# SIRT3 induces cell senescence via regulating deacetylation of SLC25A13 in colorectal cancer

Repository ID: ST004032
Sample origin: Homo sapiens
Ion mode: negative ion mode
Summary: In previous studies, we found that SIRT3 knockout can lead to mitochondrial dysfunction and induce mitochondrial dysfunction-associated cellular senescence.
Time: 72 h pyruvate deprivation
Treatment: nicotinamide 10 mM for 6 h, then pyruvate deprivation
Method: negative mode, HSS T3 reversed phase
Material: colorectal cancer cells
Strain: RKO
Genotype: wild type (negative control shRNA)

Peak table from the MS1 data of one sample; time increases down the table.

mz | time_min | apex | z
174.039 | 1.81 | 4.4e5 | -
204.032 | 1.81 | 3.9e5 | -
424.074 | 1.81 | 3.7e5 | -
292.965 | 1.81 | 3.2e5 | -
289.067 | 1.81 | 3.2e5 | -
145.024 | 1.81 | 2.7e5 | -
154.049 | 1.81 | 2.5e5 | -
357.033 | 1.81 | 2.4e5 | -
347.038 | 1.81 | 2.2e5 | -
355.017 | 1.81 | 2.0e5 | -
127.013 | 1.83 | 1.9e6 | -
187.071 | 1.83 | 6.7e5 | -
413.022 | 1.83 | 4.8e5 | -
134.863 | 1.83 | 4.4e5 | -
293.973 | 1.83 | 3.3e5 | -
84.949 | 1.83 | 3.2e5 | -
338.970 | 1.83 | 2.3e5 | -
435.004 | 1.83 | 2.3e5 | -
442.015 | 1.83 | 2.3e5 | -
284.017 | 1.83 | 2.3e5 | -
141.029 | 1.83 | 1.9e5 | -
438.944 | 1.83 | 1.6e5 | -
102.955 | 1.85 | 1.4e6 | -
421.004 | 1.85 | 1.4e6 | -
345.009 | 1.85 | 6.3e5 | -
132.866 | 1.85 | 6.1e5 | -
634.127 | 1.85 | 2.9e5 | -
373.028 | 1.85 | 2.8e5 | -
111.014 | 1.85 | 2.8e5 | -
161.019 | 1.85 | 2.3e5 | -
339.022 | 1.85 | 2.2e5 | -
430.040 | 1.85 | 2.0e5 | -
325.032 | 1.86 | 1.3e6 | 1
647.061 | 1.86 | 9.9e5 | 1
408.004 | 1.86 | 5.6e5 | -
669.043 | 1.86 | 3.9e5 | -
179.006 | 1.86 | 2.1e5 | -
343.053 | 1.86 | 1.7e5 | -
280.021 | 1.86 | 1.7e5 | -
136.861 | 1.86 | 1.6e5 | -
426.021 | 1.88 | 1.9e6 | -
245.077 | 1.88 | 1.4e6 | 1
567.096 | 1.88 | 7.3e5 | 1
360.051 | 1.88 | 7.1e5 | -
346.124 | 1.88 | 5.2e5 | -
474.051 | 1.88 | 5.0e5 | -
159.858 | 1.88 | 2.8e5 | -
930.106 | 1.88 | 1.6e5 | -
291.082 | 1.90 | 1.5e6 | 1
421.944 | 1.90 | 2.6e5 | -
483.868 | 1.90 | 1.8e5 | -
249.865 | 1.90 | 1.7e5 | -
630.109 | 1.91 | 4.7e5 | -
221.901 | 1.91 | 2.5e5 | -
422.951 | 1.91 | 1.8e5 | -
303.016 | 1.93 | 2.2e5 | -
652.092 | 1.93 | 2.1e5 | -
244.058 | 1.93 | 2.0e5 | -
372.019 | 1.93 | 1.7e5 | -
374.119 | 1.93 | 1.7e5 | -
301.019 | 1.94 | 7.6e5 | -
394.085 | 1.94 | 2.8e5 | -
363.020 | 1.94 | 1.8e5 | -
101.022 | 1.96 | 1.7e6 | -
153.029 | 1.96 | 1.4e6 | -
311.048 | 1.96 | 9.3e5 | -
341.038 | 1.96 | 6.0e5 | -
328.039 | 1.96 | 2.6e5 | -
372.103 | 1.96 | 2.2e5 | -
670.089 | 1.96 | 2.2e5 | -
124.889 | 1.96 | 2.0e5 | -
125.871 | 1.96 | 1.9e5 | -
193.814 | 1.98 | 7.6e5 | -
110.023 | 1.98 | 2.5e5 | -
140.033 | 1.98 | 2.2e5 | -
110.968 | 1.98 | 2.0e5 | -
387.983 | 1.98 | 1.6e5 | -
117.017 | 1.99 | 1.5e6 | 1
121.028 | 1.99 | 1.4e6 | -
166.049 | 1.99 | 7.6e5 | -
180.971 | 1.99 | 3.0e5 | -
524.937 | 1.99 | 2.2e5 | -
166.007 | 1.99 | 1.8e5 | -
613.137 | 2.01 | 1.6e6 | 1
427.024 | 2.01 | 2.3e5 | -
98.954 | 2.02 | 2.3e5 | -
407.893 | 2.02 | 2.2e5 | -
203.066 | 2.02 | 1.7e5 | -
303.912 | 2.02 | 1.6e5 | -
117.017 | 2.04 | 1.8e6 | -
130.049 | 2.04 | 7.7e5 | -
89.020 | 2.04 | 3.4e5 | -
89.050 | 2.04 | 2.0e5 | -
147.028 | 2.06 | 8.1e5 | -
404.053 | 2.06 | 3.9e5 | -
396.044 | 2.06 | 2.5e5 | -
338.065 | 2.07 | 6.2e5 | -
272.088 | 2.07 | 3.5e5 | -
391.053 | 2.07 | 2.8e5 | -
364.034 | 2.07 | 2.6e5 | -
358.986 | 2.07 | 2.3e5 | -
426.034 | 2.09 | 2.7e5 | -
264.009 | 2.09 | 2.2e5 | -
404.041 | 2.09 | 2.2e5 | -
935.136 | 2.09 | 1.9e5 | -
201.800 | 2.11 | 1.4e6 | -
653.137 | 2.11 | 4.2e5 | -
386.015 | 2.11 | 3.0e5 | -
336.050 | 2.11 | 2.2e5 | -
215.127 | 2.11 | 1.6e5 | -
225.896 | 2.12 | 8.8e5 | -
261.072 | 2.12 | 6.5e5 | -
241.891 | 2.12 | 3.2e5 | -
83.023 | 2.12 | 1.8e5 | -
127.038 | 2.12 | 1.8e5 | -
88.010 | 2.12 | 1.8e5 | -
101.022 | 2.14 | 1.8e6 | -
227.893 | 2.14 | 3.0e5 | -
189.869 | 2.14 | 2.4e5 | -
177.843 | 2.14 | 2.1e5 | -
336.059 | 2.14 | 1.9e5 | -
179.840 | 2.14 | 1.8e5 | -
187.872 | 2.15 | 3.2e5 | -
439.094 | 2.15 | 2.7e5 | -
203.843 | 2.15 | 1.9e5 | -
215.867 | 2.17 | 1.0e6 | -
217.864 | 2.17 | 7.7e5 | -
197.901 | 2.17 | 6.2e5 | -
96.836 | 2.17 | 3.8e5 | -
200.804 | 2.17 | 1.8e5 | -
707.996 | 2.17 | 1.6e5 | -
127.013 | 2.19 | 1.5e6 | -
198.807 | 2.19 | 3.2e5 | -
180.898 | 2.19 | 2.8e5 | -
713.031 | 2.19 | 1.7e5 | -
209.832 | 2.20 | 7.2e5 | -
102.955 | 2.22 | 9.4e5 | -
404.129 | 2.22 | 4.6e5 | -
192.927 | 2.22 | 3.1e5 | -
360.070 | 2.22 | 2.8e5 | -
146.023 | 2.22 | 2.2e5 | -
257.042 | 2.24 | 5.7e5 | -
975.115 | 2.24 | 2.0e5 | -
466.013 | 2.25 | 2.6e5 | -
409.050 | 2.27 | 3.1e5 | -
193.034 | 2.27 | 2.1e5 | -
953.133 | 2.27 | 2.0e5 | -
199.096 | 2.27 | 1.9e5 | -
128.028 | 2.27 | 1.8e5 | -
252.915 | 2.27 | 1.8e5 | -
172.096 | 2.27 | 1.7e5 | -
404.013 | 2.28 | 1.1e6 | -
133.049 | 2.28 | 4.1e5 | -
444.971 | 2.28 | 3.3e5 | -
135.023 | 2.30 | 5.3e5 | -
693.116 | 2.30 | 4.2e5 | -
497.079 | 2.30 | 3.7e5 | -
414.041 | 2.32 | 1.3e6 | 1
444.032 | 2.32 | 6.4e5 | -
436.049 | 2.32 | 4.9e5 | -
431.031 | 2.32 | 4.5e5 | -
406.010 | 2.32 | 3.8e5 | -
117.927 | 2.32 | 1.8e5 | -
305.098 | 2.32 | 1.8e5 | -
136.026 | 2.33 | 1.6e6 | -
260.976 | 2.33 | 4.6e5 | -
475.096 | 2.33 | 2.7e5 | -
293.051 | 2.33 | 2.3e5 | -
199.898 | 2.33 | 2.2e5 | -
445.978 | 2.33 | 1.8e5 | -
715.097 | 2.33 | 1.6e5 | -
171.018 | 2.35 | 2.9e5 | -
85.028 | 2.35 | 2.8e5 | -
604.056 | 2.35 | 2.0e5 | -
279.907 | 2.35 | 1.9e5 | -
111.007 | 2.37 | 6.5e5 | -
347.940 | 2.38 | 3.6e5 | -
587.028 | 2.38 | 2.2e5 | -
289.935 | 2.40 | 3.2e5 | -
135.022 | 2.40 | 2.8e5 | -
425.001 | 2.40 | 2.2e5 | -
250.947 | 2.40 | 2.1e5 | -
146.937 | 2.40 | 1.9e5 | -
226.926 | 2.40 | 1.7e5 | -
101.022 | 2.42 | 1.9e6 | -
269.924 | 2.42 | 3.0e5 | -
248.977 | 2.42 | 1.9e5 | -
259.006 | 2.42 | 1.6e5 | -
127.013 | 2.43 | 1.5e6 | -
705.996 | 2.43 | 3.3e5 | -
422.086 | 2.43 | 2.2e5 | -
252.944 | 2.43 | 2.0e5 | -
629.057 | 2.45 | 1.5e6 | -
115.038 | 2.45 | 5.2e5 | -
255.821 | 2.45 | 2.8e5 | -
123.944 | 2.45 | 2.2e5 | -
634.032 | 2.45 | 2.0e5 | -
96.836 | 2.46 | 5.7e5 | -
217.930 | 2.46 | 2.1e5 | -
110.034 | 2.46 | 1.8e5 | -
